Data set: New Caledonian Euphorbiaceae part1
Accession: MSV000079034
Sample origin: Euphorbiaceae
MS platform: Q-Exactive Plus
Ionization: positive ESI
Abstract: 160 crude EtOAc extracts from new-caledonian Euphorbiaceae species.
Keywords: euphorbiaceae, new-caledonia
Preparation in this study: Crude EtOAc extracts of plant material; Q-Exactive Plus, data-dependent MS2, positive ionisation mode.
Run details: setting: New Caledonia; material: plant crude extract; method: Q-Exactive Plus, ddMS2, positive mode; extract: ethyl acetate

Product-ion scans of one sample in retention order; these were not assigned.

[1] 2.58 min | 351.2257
351.225=100
114.092=16
229.799=2
228.160=2
187.160=1
219.838=1

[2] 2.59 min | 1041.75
1041.748=100
1040.745=84

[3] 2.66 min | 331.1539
151.075=100
137.059=87
227.106=54
189.091=32
255.101=28
253.122=28
253.086=26
195.080=25
163.075=25
285.112=21
119.049=20
157.064=18
223.075=16
149.060=16
221.095=14
161.059=14
221.060=12
129.070=12

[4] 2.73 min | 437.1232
191.034=100
123.044=15
147.044=13
192.037=8
243.065=7
121.029=7
207.065=5
165.055=5
221.045=4
114.092=4
395.113=4
343.081=3
64.097=3

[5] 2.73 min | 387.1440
191.070=100
123.044=83
165.055=40
147.044=34
343.118=24
137.060=20
114.092=18
235.096=17
217.087=10
369.133=8
177.055=8
167.070=8
192.074=7
221.081=7
179.070=6
203.070=4
97.065=3
325.107=3

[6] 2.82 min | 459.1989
189.052=100
114.091=97
459.198=82
63.955=43
444.173=19
190.056=8
228.159=8
63.959=7
322.246=7
443.166=6
209.165=5
383.266=5
163.986=4
96.081=4
69.070=4
66.987=3

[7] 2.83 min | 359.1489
253.085=100
313.106=95
313.143=61
327.122=50
240.078=46
121.028=42
253.122=40
299.127=34
283.096=33
281.116=29
181.049=28
284.103=27
300.098=25
254.092=24
225.090=18
281.081=17
153.054=17
266.093=17

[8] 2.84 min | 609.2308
412.149=100
394.138=33
397.125=29
382.138=23
609.230=17
413.152=16
383.145=12
114.091=11
363.119=8
411.141=8
379.114=7
395.144=6
381.132=5
175.037=5

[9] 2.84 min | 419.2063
167.070=100
181.086=99
207.101=19
163.075=17
176.083=11
166.062=10
193.086=9
131.049=9
182.090=8
161.060=7
195.101=7
114.091=7
177.090=7
219.102=6
123.044=6
107.049=6
153.018=5
151.075=5

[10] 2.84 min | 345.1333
299.092=100
267.101=44
296.104=28
139.039=28
111.044=27
239.106=27
269.080=26
239.070=25
268.072=24
284.103=24
114.091=17
238.098=17
271.096=16
243.065=15
256.073=14
299.126=14
198.067=14
313.105=13

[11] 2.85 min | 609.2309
412.149=100
413.153=43
394.137=30
397.125=29
382.138=21
609.232=20
63.918=18
63.914=17
114.091=16
303.051=16
383.143=14
398.129=12
395.143=11
379.115=11
159.042=8
381.130=5
85.029=5
367.114=4

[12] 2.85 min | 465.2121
303.159=100
151.039=17
304.162=15
99.081=11
85.029=11
179.106=11
151.111=8
217.086=7
285.148=6
109.101=6
177.091=6
191.070=5
137.096=4
159.080=4
267.138=4
97.029=3

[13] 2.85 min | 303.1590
303.159=100
151.039=87
177.091=29
109.101=29
151.111=28
159.080=28
191.070=25
137.096=20
179.106=18
217.086=16
151.075=13
97.065=13
99.081=12
285.149=12
201.091=10
267.138=8
137.060=6
243.137=6

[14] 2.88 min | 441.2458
441.245=100
114.091=22
179.085=4
125.862=4
50.961=4

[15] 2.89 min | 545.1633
317.084=100
545.163=69
251.068=17
114.091=15
413.120=7
318.089=5
229.069=5
423.980=5
347.660=5
162.937=4
515.883=4
98.124=4

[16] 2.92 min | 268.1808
74.097=100
195.091=46
268.180=14
175.123=12
196.095=4

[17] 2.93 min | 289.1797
161.096=100
187.111=89
147.080=76
253.158=34
173.096=33
211.112=30
171.080=28
159.080=25
185.096=24
197.095=21
213.127=21
225.127=21
201.126=16
121.065=14
175.111=14
69.070=13
188.115=10
97.065=10

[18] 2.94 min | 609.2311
412.149=100
397.125=33
394.139=31
382.139=20
413.154=16
379.114=15
609.228=15
363.119=9
383.147=9
114.091=6
381.130=5
395.143=5
411.142=4
398.131=4
177.052=3
189.053=3

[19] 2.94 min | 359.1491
253.085=100
313.106=84
313.143=57
327.123=43
253.121=42
121.028=39
240.077=35
299.128=31
181.050=26
300.098=25
281.116=25
283.095=23
309.112=22
238.098=19
284.102=19
153.055=18
254.092=17
281.080=17

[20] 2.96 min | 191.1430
191.143=100
109.101=85
173.132=56
135.080=54
107.086=52
121.101=45
131.085=42
133.101=31
71.050=27
147.117=23
105.070=18
123.080=18
149.132=17
109.065=15
149.096=14
145.101=13
95.086=12
93.070=11

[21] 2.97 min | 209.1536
109.065=100
191.143=28
203.938=27
135.080=19
151.112=16
123.081=12
209.153=10
185.928=9
109.102=8
173.132=8
95.086=8
110.068=7
57.071=6
153.091=6
107.086=6
186.926=6
121.101=5
131.085=5

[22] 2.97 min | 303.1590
303.159=100
151.039=93
159.080=29
151.111=27
109.101=26
177.091=25
191.070=24
179.106=20
137.096=15
201.091=13
114.091=11
97.065=10
151.075=9
267.139=9
217.086=7
99.081=7
226.894=7
285.148=7

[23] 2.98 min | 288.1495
195.091=100
288.149=67
94.065=11
196.095=8

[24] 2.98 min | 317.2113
153.091=100
93.070=49
271.205=37
253.195=37
317.212=31
81.070=25
163.112=23
107.086=21
299.200=21
95.086=15
135.117=14
135.081=12
177.127=11
147.117=7
137.133=7
211.147=6
165.054=6
109.101=5

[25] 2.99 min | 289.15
195.091=100
196.095=24
289.152=22
94.065=11

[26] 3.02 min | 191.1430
191.143=100
135.080=71
109.101=63
173.132=51
107.086=46
121.101=44
133.101=39
131.085=38
105.963=31
150.951=27
149.132=25
61.011=25
147.117=25
71.050=20
95.086=20
135.117=19
145.101=19
105.070=18

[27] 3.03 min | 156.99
125.002=100
106.992=63
115.964=61
97.008=28
74.938=18
133.974=15
78.997=10
126.955=8
92.948=6
53.940=5
113.964=4
110.071=4
133.950=3

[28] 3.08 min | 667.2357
440.143=100
425.118=30
205.047=21
441.146=16
667.233=11
219.063=4
439.136=4
190.816=3

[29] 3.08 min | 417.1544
167.070=100
181.049=44
173.060=25
191.070=21
168.073=4
205.087=4
323.054=4
114.091=4
375.085=3

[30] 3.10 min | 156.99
125.002=100
106.992=60
115.964=53
97.008=28
74.938=17
133.974=13
78.997=11
126.955=7
92.948=6
53.940=5
110.071=5
144.966=4
72.938=3
133.950=3

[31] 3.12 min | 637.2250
440.144=100
410.131=37
425.120=24
441.145=8
637.221=7
395.109=6
92.932=5
239.047=5
204.039=4

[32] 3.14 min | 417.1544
167.070=100
181.049=55
173.059=32
191.070=25
375.085=16
323.054=10
297.040=6
131.049=6
114.091=5
163.075=5
107.049=4
233.080=4
324.056=3
189.089=3
332.844=3

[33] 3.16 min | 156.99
125.002=100
115.964=69
106.992=66
97.008=29
74.938=22
133.974=15
78.997=11
92.948=7
126.955=6
53.940=6
110.071=4
133.950=4
113.964=3

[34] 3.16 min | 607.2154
410.133=100
395.109=23
411.135=12
89.060=7
607.213=5
114.091=3
518.898=3
293.306=3

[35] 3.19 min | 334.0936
145.054=100
85.051=72
103.033=39
58.041=31
117.023=17
61.011=8
190.046=7
162.015=5
64.974=4

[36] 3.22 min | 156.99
125.002=100
115.964=60
106.992=59
97.008=30
74.938=19
133.974=14
78.997=10
126.955=7
92.948=6
53.940=5
110.071=4
133.950=4
113.964=4
72.938=3

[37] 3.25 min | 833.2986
175.036=100
453.151=18
205.047=18
429.150=6
574.593=4
439.135=4
176.040=4
284.902=4
218.056=3
169.007=3
711.763=3
822.315=3

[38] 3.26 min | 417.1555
167.070=100
417.155=86
181.049=55
173.059=25
98.096=19
191.070=17
168.073=5
233.080=4
114.091=4
182.154=4
354.190=4
236.009=4
110.880=4
328.995=3

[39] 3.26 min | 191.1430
107.086=100
191.143=98
109.101=94
121.101=83
173.132=67
133.101=53
131.085=49
71.050=47
147.116=44
105.070=30
135.080=27
149.132=26
85.065=22
93.070=20
123.080=20
95.086=19
145.101=18
119.085=16

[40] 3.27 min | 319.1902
319.190=100
215.106=10
189.091=10
149.059=9
199.112=8
241.122=6
175.148=4
283.169=3
241.159=3
175.075=3
107.086=2
187.111=2
255.175=2
213.088=2
65.072=2
147.116=2
133.102=2
74.960=2

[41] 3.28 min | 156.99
125.002=100
106.992=62
115.964=59
97.008=29
74.938=17
133.974=14
78.997=10
126.955=7
92.948=6
110.071=4
133.950=4
53.940=4

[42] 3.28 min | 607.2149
410.132=100
395.109=24
607.215=6
562.175=6
335.101=5
158.861=5
65.908=5
338.196=5
77.974=5
250.807=5

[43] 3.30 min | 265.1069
153.018=100
205.086=70
111.081=22
177.054=22
64.020=21
95.086=16
189.054=10
247.096=7
206.090=7
154.022=5

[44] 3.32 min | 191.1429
135.080=100
191.143=60
173.132=33
107.086=24
121.101=22
133.101=17
131.085=16
109.101=14
95.086=14
149.132=13
135.117=11
147.117=11
105.963=11
149.096=10
61.011=9
105.070=8
93.070=8
81.070=8

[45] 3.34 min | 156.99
125.002=100
115.964=67
106.992=64
97.008=27
74.938=20
133.974=14
78.997=9
92.948=7
126.955=7
53.940=4
72.938=3
113.964=3
110.071=3
133.950=3

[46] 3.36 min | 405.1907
167.070=100
163.075=18
161.060=15
193.086=15
168.076=9
107.049=9
133.065=9
131.049=8
181.086=6
105.070=4
137.059=4

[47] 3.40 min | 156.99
125.002=100
115.964=63
106.992=61
97.008=29
74.938=20
133.974=15
78.997=11
92.948=7
126.955=7
53.940=5
144.965=3
110.071=3
114.965=3

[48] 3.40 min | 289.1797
289.179=100
185.096=13
135.044=9
253.158=2
121.101=2
161.059=2
187.111=2
161.096=1
195.090=1
186.098=1
211.111=1
199.112=1
271.168=1
95.086=1
197.095=1

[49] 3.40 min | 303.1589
303.158=100
151.039=79
109.101=28
151.111=28
159.080=25
177.091=22
179.106=20
137.096=18
191.070=17
97.065=12
151.075=11
217.085=11
285.148=9
201.091=9
137.060=6
267.138=6
243.138=6
95.086=6

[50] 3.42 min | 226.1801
180.174=100
83.086=78
81.070=77
163.148=67
95.086=63
97.102=50
121.101=48
226.180=44
107.086=44
69.070=43
93.070=29
55.055=28
100.076=27
57.071=25
111.081=22
67.055=19
124.112=19
97.065=18

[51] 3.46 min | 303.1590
303.159=100
151.039=84
151.111=31
109.101=29
159.080=26
177.091=23
179.106=22
191.070=19
137.096=16
97.065=13
256.214=12
95.086=11
201.090=10
151.075=10
217.085=9
200.151=8
226.894=8
174.136=8

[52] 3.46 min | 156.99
125.002=100
115.964=71
106.992=67
97.008=28
74.938=21
133.974=17
78.997=9
92.948=8
126.955=7
53.940=5
110.071=5
133.950=4
64.067=4
72.938=3
113.964=3
114.965=3

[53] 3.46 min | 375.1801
137.059=100
167.070=43
163.075=33
131.049=16
107.049=8
168.077=8
138.063=8
151.075=6
133.065=6
103.055=5
135.080=5
193.086=5
175.076=5
161.060=3

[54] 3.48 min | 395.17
98.097=100
311.117=56
182.154=17
312.118=6
189.052=5
159.041=5
64.956=5
99.100=4
294.091=3

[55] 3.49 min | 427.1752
123.044=100
193.086=65
165.054=57
163.039=55
147.044=42
151.039=36
81.034=34
303.086=33
139.039=23
231.100=11
327.087=11
175.038=9
177.054=8
137.096=8
257.117=7
121.028=7
181.049=7
193.049=6

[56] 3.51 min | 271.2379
170.117=100
102.128=43
152.107=33
124.112=28
254.211=12
85.101=4
135.081=4
171.120=4
57.070=4
83.086=3

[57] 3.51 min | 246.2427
246.242=100
106.086=12
88.076=11
228.232=10
70.065=4
57.070=4
102.091=3
186.927=1
187.148=1
71.086=1
185.964=1
197.912=1
95.086=1
54.069=1

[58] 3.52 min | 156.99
125.002=100
115.964=73
106.992=65
97.008=29
74.938=22
133.974=18
78.997=10
92.948=7
126.955=6
53.940=5
110.071=5
113.964=4
72.938=4
133.950=3

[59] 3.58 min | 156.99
125.002=100
115.964=80
106.992=62
97.008=28
74.938=23
133.974=21
78.997=10
92.948=9
126.955=7
110.071=5
53.940=4
72.938=4
113.964=4
114.966=3
133.950=3

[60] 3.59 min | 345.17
330.036=100
313.034=95
138.068=82
137.060=60
123.044=28
314.038=18
106.041=18
331.038=14
315.014=14
189.091=13
139.071=11
131.049=9
285.039=9
175.075=5
163.076=4
114.092=4
176.082=4
78.047=3
